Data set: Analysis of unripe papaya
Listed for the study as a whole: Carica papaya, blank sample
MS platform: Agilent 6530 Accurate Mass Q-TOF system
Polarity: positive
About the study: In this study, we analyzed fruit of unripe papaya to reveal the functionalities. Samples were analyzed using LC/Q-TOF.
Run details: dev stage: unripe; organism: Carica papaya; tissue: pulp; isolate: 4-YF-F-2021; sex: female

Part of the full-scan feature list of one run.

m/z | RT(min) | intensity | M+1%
270.135 | 4.59 | 2.9e3 | -
153.950 | 4.60 | 1.5e3 | -
128.950 | 4.62 | 1.5e3 | -
182.979 | 4.66 | 1.9e3 | -
151.950 | 4.66 | 1.6e3 | -
149.953 | 4.68 | 3.1e3 | -
152.036 | 4.70 | 1.4e3 | -
129.020 | 4.70 | 1.3e3 | -
228.155 | 4.72 | 1.6e3 | -
182.976 | 4.72 | 1.6e3 | -
96.962 | 4.72 | 1.3e3 | -
112.007 | 4.73 | 2.3e3 | -
128.952 | 4.75 | 1.4e3 | -
130.964 | 4.77 | 2.0e3 | -
158.001 | 4.79 | 2.7e3 | -
329.140 | 4.79 | 2.8e3 | 28
115.039 | 4.80 | 1.6e3 | -
310.127 | 4.80 | 3.9e3 | 19
152.034 | 4.80 | 1.6e3 | -
270.131 | 4.83 | 2.6e3 | -
140.955 | 4.83 | 1.3e3 | -
130.965 | 4.84 | 1.6e3 | -
143.000 | 4.88 | 2.5e3 | -
175.974 | 4.88 | 1.3e3 | -
270.135 | 4.91 | 2.0e3 | -
182.979 | 4.91 | 2.0e3 | -
149.953 | 4.92 | 3.2e3 | -
151.952 | 4.92 | 1.7e3 | -
158.003 | 4.96 | 2.2e3 | -
128.952 | 4.96 | 1.7e3 | -
182.978 | 4.97 | 1.7e3 | -
143.001 | 4.98 | 2.2e3 | -
129.022 | 4.98 | 1.6e3 | -
130.967 | 4.99 | 2.0e3 | -
153.950 | 5.00 | 1.5e3 | -
143.004 | 5.02 | 2.0e3 | -
272.189 | 5.02 | 1.7e3 | -
158.000 | 5.03 | 2.0e3 | -
151.950 | 5.04 | 2.1e3 | -
270.134 | 5.04 | 2.1e3 | -
223.988 | 5.05 | 1.3e3 | -
149.955 | 5.06 | 2.3e3 | -
329.142 | 5.07 | 2.1e3 | 26
329.144 | 5.08 | 2.1e3 | 24
128.025 | 5.10 | 1.5e3 | -
182.978 | 5.12 | 1.7e3 | -
152.036 | 5.12 | 1.5e3 | -
168.050 | 5.13 | 3.4e3 | -
112.006 | 5.18 | 2.3e3 | -
270.134 | 5.19 | 1.4e3 | -
128.952 | 5.21 | 1.5e3 | -
143.001 | 5.22 | 2.3e3 | -
182.980 | 5.22 | 1.6e3 | -
175.975 | 5.22 | 1.4e3 | -
122.964 | 5.23 | 1.9e3 | -
153.950 | 5.24 | 1.4e3 | -
310.128 | 5.26 | 2.5e3 | -
272.184 | 5.26 | 3.6e3 | -
182.976 | 5.27 | 1.4e3 | -
128.950 | 5.29 | 1.4e3 | -
223.988 | 5.29 | 1.3e3 | -
168.051 | 5.30 | 3.2e3 | -
152.037 | 5.31 | 1.3e3 | -
128.952 | 5.31 | 1.7e3 | -
182.979 | 5.32 | 1.8e3 | -
112.007 | 5.35 | 2.3e3 | -
129.022 | 5.37 | 1.3e3 | -
272.186 | 5.40 | 2.2e3 | 28
195.124 | 5.42 | 1.7e3 | -
143.002 | 5.43 | 2.7e3 | -
310.128 | 5.46 | 2.0e3 | -
288.123 | 5.47 | 1.6e3 | -
152.036 | 5.49 | 1.3e3 | -
68.983 | 5.50 | 1.3e3 | -
131.049 | 5.51 | 1.4e3 | -
182.981 | 5.53 | 1.7e3 | -
203.051 | 5.53 | 1.4e3 | -
130.966 | 5.54 | 2.0e3 | -
310.129 | 5.55 | 1.8e3 | -
329.142 | 5.56 | 1.5e3 | -
310.126 | 5.57 | 1.6e3 | -
182.979 | 5.58 | 1.5e3 | -
288.122 | 5.60 | 1.3e3 | -
153.949 | 5.63 | 1.5e3 | -
152.036 | 5.63 | 1.4e3 | -
175.976 | 5.63 | 1.5e3 | -
182.982 | 5.65 | 1.6e3 | -
129.022 | 5.66 | 1.4e3 | -
112.007 | 5.68 | 2.7e3 | -
143.001 | 5.69 | 2.8e3 | -
128.025 | 5.71 | 1.4e3 | -
182.976 | 5.72 | 1.5e3 | -
158.002 | 5.76 | 2.5e3 | -
96.961 | 5.76 | 1.8e3 | -
182.979 | 5.77 | 1.8e3 | -
129.021 | 5.79 | 1.3e3 | -
128.952 | 5.82 | 1.5e3 | -
152.038 | 5.82 | 1.6e3 | -
157.998 | 5.83 | 1.9e3 | -
180.087 | 5.83 | 1.3e3 | -
